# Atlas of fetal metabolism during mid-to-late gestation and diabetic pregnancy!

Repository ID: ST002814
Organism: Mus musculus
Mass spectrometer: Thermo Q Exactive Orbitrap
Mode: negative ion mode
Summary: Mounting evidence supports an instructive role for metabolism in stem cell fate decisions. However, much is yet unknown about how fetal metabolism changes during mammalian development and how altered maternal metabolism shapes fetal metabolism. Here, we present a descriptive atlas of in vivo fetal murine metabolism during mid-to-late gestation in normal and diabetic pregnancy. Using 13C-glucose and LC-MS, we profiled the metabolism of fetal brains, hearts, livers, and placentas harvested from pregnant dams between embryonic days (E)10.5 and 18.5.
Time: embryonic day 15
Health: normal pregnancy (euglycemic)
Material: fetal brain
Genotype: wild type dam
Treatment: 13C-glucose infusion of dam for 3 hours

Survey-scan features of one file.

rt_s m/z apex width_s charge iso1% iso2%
561 182.011 7.5e4 22 - - -
561 328.936 6.7e4 22 - - -
561 206.982 6.3e4 26 - - -
561 290.118 6.2e4 16 - - -
561 195.959 5.8e4 19 - - -
561 206.936 5.0e4 32 - - -
561 326.972 4.7e4 13 - - -
561 228.995 4.5e4 16 - - -
561 270.028 3.3e4 35 - - -
561 135.050 3.2e4 38 - - -
561 120.512 3.2e4 16 - - -
561 226.002 2.7e4 19 - - -
564 283.524 9.8e4 16 2 53 -
564 283.023 8.8e4 16 - - -
564 523.056 6.7e4 16 - - -
564 685.005 6.7e4 13 - - -
564 361.007 6.5e4 16 - - -
564 195.981 5.5e4 16 - - -
564 587.028 5.3e4 16 - - -
564 207.045 5.0e4 19 - - -
564 285.030 4.6e4 13 - - -
564 364.957 3.4e4 22 - - -
564 522.038 2.7e4 16 - - -
564 664.026 2.0e4 22 - - -
567 182.955 9.4e4 57 - - -
567 79.956 8.9e4 26 - - -
567 135.046 8.3e4 32 - - -
567 392.990 7.9e4 16 - - -
567 184.989 3.4e4 121 - - -
567 106.979 3.2e4 19 - - -
567 207.048 3.2e4 22 - - -
567 182.948 2.5e4 48 - - -
567 249.149 1.8e4 86 - - -
567 127.050 1.6e4 148 - - -
570 183.029 1.1e5 66 - - -
570 371.945 9.8e4 19 - - -
570 196.064 8.5e4 19 - - -
570 338.988 7.1e4 22 - - -
570 536.067 6.8e4 16 - - -
570 460.026 6.2e4 19 - - -
570 723.910 6.2e4 22 - - -
570 369.956 6.1e4 22 - - -
570 449.032 5.9e4 19 - - -
570 196.000 5.7e4 19 - - -
570 184.967 4.7e4 51 - - -
570 196.990 4.4e4 19 - - -
570 388.018 4.2e4 19 - - -
570 353.935 4.0e4 19 - - -
570 310.987 3.9e4 35 - - -
570 665.213 3.7e4 22 - - -
570 522.952 3.1e4 19 - - -
570 97.491 2.9e4 13 - - -
570 641.911 2.8e4 22 - - -
570 124.042 2.7e4 13 - - -
570 176.019 2.3e4 16 - - -
574 264.472 2.0e5 22 - - -
574 252.490 1.7e5 19 - - -
574 625.933 1.2e5 25 1 29 23
574 323.027 8.4e4 19 - - -
574 543.932 7.9e4 22 - - -
574 180.520 7.4e4 19 - - -
574 200.993 6.6e4 19 - - -
574 158.924 6.1e4 22 - - -
574 284.977 5.3e4 22 - - -
574 511.003 5.1e4 19 - - -
574 576.947 3.8e4 22 - - -
574 403.021 3.6e4 13 - - -
574 442.974 3.6e4 19 - - -
574 645.921 2.5e4 22 - - -
574 384.031 2.5e4 19 - - -
574 447.933 2.5e4 19 - - -
574 535.946 2.5e4 16 - - -
574 126.498 2.0e4 16 - - -
574 701.939 1.8e4 16 - - -
574 252.991 1.8e4 19 - - -
577 456.020 1.7e5 16 1 18 -
577 516.971 1.5e5 19 2 45 -
577 480.970 1.1e5 19 - - -
577 135.012 8.8e4 57 - - -
577 175.035 8.3e4 19 - - -
577 276.980 7.9e4 19 - - -
577 545.966 6.6e4 22 - - -
577 663.023 6.6e4 32 - - -
577 570.962 6.2e4 22 1 31 -
577 506.025 6.0e4 19 - - -
577 549.936 5.4e4 32 - - -
577 428.026 5.2e4 19 - - -
577 505.947 5.1e4 22 - - -
577 565.958 5.1e4 19 - - -
577 271.999 5.0e4 16 - - -
577 424.976 4.9e4 22 - - -
577 505.867 4.5e4 16 - - -
577 232.979 4.4e4 57 - - -
577 407.008 4.3e4 22 - - -
577 506.116 4.2e4 22 - - -
577 178.902 4.1e4 51 - - -
577 408.010 4.1e4 19 - - -
577 542.926 3.3e4 19 - - -
577 524.960 3.2e4 16 - - -
577 748.053 3.2e4 19 - - -
577 528.459 2.9e4 16 - - -
577 465.976 2.5e4 13 - - -
577 392.902 1.9e4 19 - - -
577 166.065 1.8e4 173 - - -
580 262.032 2.2e5 19 - - -
580 282.028 1.9e5 22 - - -
580 254.990 1.5e5 19 - - -
580 467.043 1.4e5 16 1 17 -
580 182.937 1.2e5 45 - - -
580 182.897 1.1e5 19 - - -
580 317.098 9.2e4 16 - - -
580 318.999 8.0e4 16 - - -
580 134.986 7.5e4 22 - - -
580 519.050 7.1e4 12 - - -
580 766.016 6.6e4 19 - - -
580 339.035 6.5e4 29 - - -
580 416.965 5.9e4 12 - - -
580 135.023 4.7e4 51 - - -
580 378.980 4.3e4 19 - - -
580 264.038 4.2e4 16 - - -
580 184.894 3.9e4 92 - - -
580 176.038 3.8e4 16 - - -
580 363.019 3.8e4 16 - - -
580 313.034 3.6e4 38 - - -
580 308.977 3.5e4 16 - - -
580 281.003 3.4e4 19 - - -
580 583.964 2.9e4 26 - - -
580 94.955 2.5e4 35 - - -
580 182.980 2.3e4 42 - - -
580 312.463 2.3e4 26 - - -
580 239.003 1.4e4 16 - - -
583 182.955 9.0e4 109 - - -
583 742.066 7.5e4 19 1 29 -
583 393.007 4.9e4 19 - - -
583 647.914 4.4e4 29 - - -
583 373.099 4.3e4 16 - - -
583 336.999 3.5e4 16 - - -
583 260.124 3.1e4 16 - - -
583 160.961 2.9e4 22 - - -
583 116.927 2.4e4 26 - - -
583 460.178 1.9e4 16 - - -
586 296.007 1.5e5 45 - - -
586 388.964 4.0e4 38 - - -
586 263.041 3.9e4 35 - - -
586 262.962 3.2e4 23 - - -
586 361.017 1.7e4 29 - - -
589 316.033 1.2e5 19 - - -
589 407.052 4.2e4 19 - - -
589 274.140 3.9e4 16 - - -
589 566.122 3.2e4 13 - - -
589 349.053 3.0e4 32 - - -
589 149.008 2.5e4 26 - - -
589 615.257 2.1e4 13 - - -
589 707.083 2.0e4 13 - - -
589 341.108 2.0e4 16 - - -
589 198.917 1.5e4 115 - - -
589 281.248 1.4e4 160 - - -
593 443.015 2.0e5 19 1 17 25
593 303.026 1.2e5 23 - - -
593 303.064 1.1e5 23 - - -
593 303.097 7.5e4 19 - - -
593 303.068 7.0e4 19 - - -
593 187.994 6.3e4 32 - - -
593 545.148 5.9e4 16 - - -
593 479.036 5.7e4 19 - - -
593 303.134 5.4e4 19 - - -
593 521.019 5.0e4 16 - - -
593 810.077 4.6e4 13 - - -
593 118.997 4.5e4 49 - - -
593 130.533 4.5e4 16 - - -
593 303.106 4.3e4 23 - - -
593 341.038 4.3e4 19 - - -
593 129.042 4.3e4 19 - - -
593 444.101 4.2e4 19 - - -
593 415.519 4.0e4 13 - - -
593 108.036 3.7e4 19 - - -
593 832.052 3.5e4 13 - - -
593 443.096 2.5e4 19 - - -
593 243.062 2.4e4 26 - - -
593 94.969 2.3e4 68 - - -
593 325.052 2.2e4 13 - - -
593 155.044 2.1e4 26 - - -
593 156.065 2.1e4 52 - - -
593 96.979 2.1e4 50 - - -
593 408.089 2.0e4 13 - - -
593 226.953 1.6e4 113 - - -
593 629.273 1.5e4 13 - - -
593 171.076 1.5e4 254 - - -
596 423.041 1.5e5 19 - - -
596 495.109 1.3e5 19 1 24 -
596 492.084 1.1e5 16 - - -
596 288.083 9.8e4 23 - - -
596 183.030 8.1e4 23 - - -
596 629.155 7.4e4 13 - - -
596 513.120 6.9e4 19 1 23 -
596 347.046 6.5e4 16 - - -
596 459.064 6.5e4 13 - - -
596 200.055 5.5e4 19 - - -
596 475.085 5.4e4 16 - - -
596 121.518 4.4e4 16 - - -
596 75.771 4.0e4 23 - - -
596 244.045 3.8e4 13 - - -
596 514.169 3.4e4 13 - - -
596 341.029 3.2e4 13 - - -
596 307.096 3.0e4 16 - - -
596 156.029 2.8e4 16 - - -
596 259.970 1.3e4 23 - - -
599 168.980 9.2e4 19 - - -
599 182.988 8.7e4 32 - - -
599 182.934 8.2e4 33 - - -
599 330.022 8.2e4 23 - - -
599 302.944 7.0e4 26 - - -
599 338.065 6.6e4 19 - - -
599 516.085 5.9e4 13 - - -
599 303.156 3.1e4 19 - - -
599 303.012 2.7e4 13 - - -
599 184.895 2.3e4 33 - - -
599 381.060 2.3e4 19 - - -
599 505.075 2.0e4 16 - - -
599 423.992 1.8e4 13 - - -
599 94.982 1.4e4 94 - - -
602 182.898 1.0e5 36 - - -
602 211.995 9.9e4 16 - - -
602 303.217 2.6e4 16 - - -
602 184.931 2.6e4 33 - - -
602 387.044 1.7e4 16 - - -
602 322.043 1.6e4 16 - - -
602 123.901 1.5e4 102 - - -
606 271.056 1.2e5 19 - - -
606 569.550 5.9e4 19 2 43 -
606 915.233 3.4e4 13 - - -
606 580.541 2.2e4 16 - - -
606 144.029 1.9e4 19 - - -
606 236.987 1.4e4 43 - - -
606 629.530 1.2e4 13 - - -
609 667.062 1.6e5 19 1 63 59
609 306.066 1.4e5 16 2 30 -
609 731.100 1.3e5 26 1 28 -
609 318.093 7.3e4 19 - - -
609 649.096 6.8e4 23 1 35 -
609 298.023 6.7e4 33 - - -
609 333.027 5.1e4 16 - - -
609 917.218 4.4e4 16 1 82 -
609 822.231 4.3e4 16 1 31 -
609 393.078 4.3e4 26 - - -
609 753.082 3.8e4 23 - - -
609 184.952 3.0e4 106 - - -
609 334.026 2.9e4 13 - - -
609 304.061 2.8e4 19 - - -
609 152.787 2.8e4 16 - - -
609 203.042 2.7e4 16 - - -
609 70.348 2.5e4 16 - - -
609 306.573 2.5e4 16 - - -
609 143.034 1.4e4 147 - - -
612 588.073 1.6e5 16 1 21 -
612 655.107 9.6e4 23 1 26 -
612 380.014 5.2e4 26 - - -
612 175.997 4.3e4 13 - - -
612 254.981 4.1e4 23 - - -
612 205.034 3.9e4 19 - - -
612 293.533 2.9e4 16 - - -
612 210.033 2.6e4 46 - - -
612 184.060 2.5e4 72 - - -
612 200.985 2.5e4 46 - - -
612 682.110 2.3e4 13 2 84 -
612 319.078 1.9e4 13 - - -
612 259.012 1.9e4 45 - - -
612 747.069 1.9e4 19 - - -
612 307.150 1.9e4 33 - - -
612 329.027 1.8e4 13 - - -
612 129.999 1.6e4 382 - - -
612 807.096 1.3e4 13 - - -
615 353.003 1.5e5 20 - - -
615 210.971 1.5e5 17 - - -
615 744.081 8.1e4 20 1 29 -
615 356.386 6.8e4 17 3 35 -
615 371.537 5.3e4 20 - - -
615 554.121 4.5e4 17 - - -
615 275.087 4.3e4 13 - - -
615 209.975 3.9e4 17 - - -
615 270.938 3.1e4 20 - - -
615 140.070 2.8e4 46 - - -
615 267.038 2.7e4 17 - - -
615 829.075 2.3e4 23 - - -
615 304.552 2.3e4 17 - - -
615 671.077 1.9e4 19 - - -
615 677.089 1.7e4 19 - - -
615 308.082 1.3e4 23 - - -
619 204.998 1.6e5 33 1 6 -
619 262.952 1.4e5 20 - - -
619 288.949 1.1e5 20 - - -
619 610.111 1.0e5 17 - - -
619 304.078 6.5e4 13 - - -
619 714.242 5.3e4 17 - - -
619 186.964 4.6e4 24 - - -
619 351.056 4.0e4 17 - - -
619 340.929 3.3e4 13 - - -
619 287.952 3.0e4 26 - - -
619 281.014 2.3e4 17 - - -
619 366.926 2.0e4 17 - - -
619 243.061 1.7e4 13 - - -
619 465.981 1.6e4 21 - - -
619 116.981 1.6e4 33 - - -
619 546.073 1.2e4 17 - - -
622 246.061 2.3e5 17 - - -
622 247.056 2.3e5 17 1 10 -
622 166.974 1.3e5 17 - - -
622 182.956 8.8e4 52 - - -
622 365.035 8.4e4 17 - - -
622 313.003 7.8e4 43 - - -
622 201.135 5.9e4 24 - - -
622 229.046 4.4e4 17 - - -
622 228.050 3.6e4 14 - - -
622 244.952 3.1e4 17 - - -
622 300.038 2.9e4 17 - - -
622 228.920 2.5e4 17 - - -
622 96.948 1.8e4 14 - - -
622 274.056 1.6e4 21 - - -
622 138.986 1.2e4 27 - - -
626 344.028 1.3e5 11 - - -
626 183.028 1.1e5 30 - - -
626 216.918 1.0e5 21 - - -
626 401.049 9.0e4 14 - - -
626 308.047 6.8e4 17 - - -
626 96.984 6.8e4 17 - - -
626 264.942 6.7e4 14 - - -
626 404.042 5.6e4 17 - - -
626 395.086 5.3e4 24 - - -
626 330.891 4.8e4 14 - - -
626 194.905 3.9e4 21 - - -
626 390.980 3.3e4 46 - - -
626 96.970 3.2e4 14 - - -
626 359.039 3.2e4 14 - - -
626 232.882 3.0e4 14 - - -
626 152.916 2.7e4 21 - - -
626 336.867 2.1e4 14 - - -
626 312.007 2.0e4 37 - - -
626 134.914 1.9e4 17 - - -
626 339.026 1.8e4 17 - - -
626 184.968 1.7e4 43 - - -
626 314.895 1.7e4 17 - - -
629 348.901 1.6e5 17 1 13 -
629 196.922 1.4e5 14 - - -
629 288.986 1.1e5 17 1 13 -
629 272.921 7.1e4 17 - - -
629 271.924 7.1e4 14 - - -
629 158.933 6.9e4 21 - - -
629 272.913 5.6e4 14 - - -
629 96.933 5.5e4 14 - - -
629 254.903 4.6e4 14 - - -
629 97.958 4.0e4 17 - - -
629 238.900 3.4e4 21 - - -
629 175.936 3.0e4 14 - - -
629 306.997 2.9e4 14 - - -
629 136.939 2.5e4 17 - - -
629 224.905 2.5e4 17 - - -
629 218.904 2.3e4 14 - - -
629 136.951 2.2e4 14 - - -
629 374.898 1.9e4 14 - - -
629 218.943 1.9e4 14 - - -
629 192.909 1.9e4 17 - - -
629 96.954 1.8e4 14 - - -
629 180.942 1.6e4 14 - - -
629 236.911 1.3e4 14 - - -
632 275.017 6.1e4 25 - - -
632 254.990 4.5e4 17 - - -
632 336.015 3.7e4 25 - - -
632 273.001 2.0e4 14 - - -
636 78.958 1.5e5 48 - - -
636 526.909 5.9e4 28 1 23 -
636 252.959 4.9e4 21 - - -
636 220.504 4.0e4 21 - - -
636 463.984 3.0e4 21 - - -
636 180.951 2.5e4 131 - - -
636 300.950 2.3e4 24 - - -
636 273.464 1.5e4 14 - - -
639 402.993 1.3e5 28 1 14 -
639 372.969 1.2e5 21 1 39 -
639 190.948 1.2e5 21 - - -
639 130.021 1.1e5 21 - - -
639 182.896 9.1e4 38 - - -
639 176.018 9.0e4 21 - - -
639 191.091 7.4e4 17 - - -
639 131.025 6.4e4 17 - - -
639 463.997 6.0e4 24 - - -
639 183.031 5.7e4 21 - - -
639 374.976 4.6e4 21 - - -
639 192.953 4.5e4 21 - - -
639 191.950 3.9e4 21 - - -
639 177.022 3.7e4 21 - - -
639 114.017 3.7e4 24 - - -
639 290.967 3.1e4 17 - - -
639 520.905 2.8e4 21 - - -
639 493.944 2.7e4 21 - - -
639 602.903 2.6e4 24 - - -
639 602.917 2.5e4 14 - - -
639 240.976 2.5e4 27 - - -
639 323.027 2.2e4 24 - - -
639 522.939 2.1e4 21 - - -
639 265.467 1.9e4 21 - - -
